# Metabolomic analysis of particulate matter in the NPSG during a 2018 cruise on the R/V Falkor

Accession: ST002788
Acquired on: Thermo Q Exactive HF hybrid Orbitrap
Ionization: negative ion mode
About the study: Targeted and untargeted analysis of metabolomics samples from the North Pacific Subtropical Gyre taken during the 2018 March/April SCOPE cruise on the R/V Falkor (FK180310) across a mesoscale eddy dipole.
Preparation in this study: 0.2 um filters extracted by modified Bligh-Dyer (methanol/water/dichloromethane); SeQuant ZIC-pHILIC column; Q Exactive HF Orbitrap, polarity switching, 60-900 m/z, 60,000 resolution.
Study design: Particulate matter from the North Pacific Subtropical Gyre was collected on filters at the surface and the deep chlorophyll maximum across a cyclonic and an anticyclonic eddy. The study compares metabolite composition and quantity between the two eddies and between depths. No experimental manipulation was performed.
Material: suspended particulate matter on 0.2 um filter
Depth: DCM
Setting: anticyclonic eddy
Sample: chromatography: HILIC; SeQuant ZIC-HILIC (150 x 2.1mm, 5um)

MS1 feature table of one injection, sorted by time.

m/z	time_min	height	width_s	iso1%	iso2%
110.024	18.24	1.5e5	7	-	-
112.039	18.24	1.3e5	8	-	-
188.057	18.24	1.2e5	15	-	-
84.027	18.24	1.2e5	5	-	-
72.008	18.24	1.1e5	6	-	-
273.135	18.24	9.6e4	10	-	-
60.974	18.25	1.4e5	21	-	-
98.966	18.27	5.2e5	80	-	-
61.005	18.28	1.4e5	12	-	-
107.037	18.28	1.1e5	14	-	-
188.954	18.28	1.0e5	10	-	-
61.027	18.30	2.5e5	20	-	-
171.138	18.30	1.8e5	21	-	-
117.003	18.30	1.3e5	13	-	-
187.097	18.30	1.1e5	13	-	-
120.019	18.31	1.7e5	23	-	-
89.013	18.31	1.4e5	15	-	-
135.055	18.31	1.3e5	14	-	-
138.030	18.31	1.3e5	15	-	-
348.870	18.31	1.2e5	38	-	-
214.933	18.31	1.2e5	9	-	-
219.087	18.31	1.2e5	12	-	-
60.870	18.36	5.8e5	6	-	-
107.043	18.36	3.8e5	5	-	-
111.055	18.36	3.0e5	16	-	-
183.067	18.36	1.4e5	35	-	-
228.089	18.39	1.3e5	27	-	-
185.118	18.39	1.1e5	15	-	-
256.947	18.41	1.3e5	31	-	-
112.998	18.41	1.2e5	45	-	-
102.988	18.42	4.4e5	159	-	-
227.330	18.42	1.7e5	14	-	-
272.925	18.42	1.5e5	25	-	-
158.008	18.42	1.2e5	12	-	-
184.007	18.42	9.4e4	6	-	-
161.046	18.45	2.7e5	3	-	-
127.050	18.45	1.4e5	6	-	-
149.962	18.45	1.1e5	11	-	-
137.940	18.45	1.0e5	14	-	-
110.024	18.45	1.0e5	6	-	-
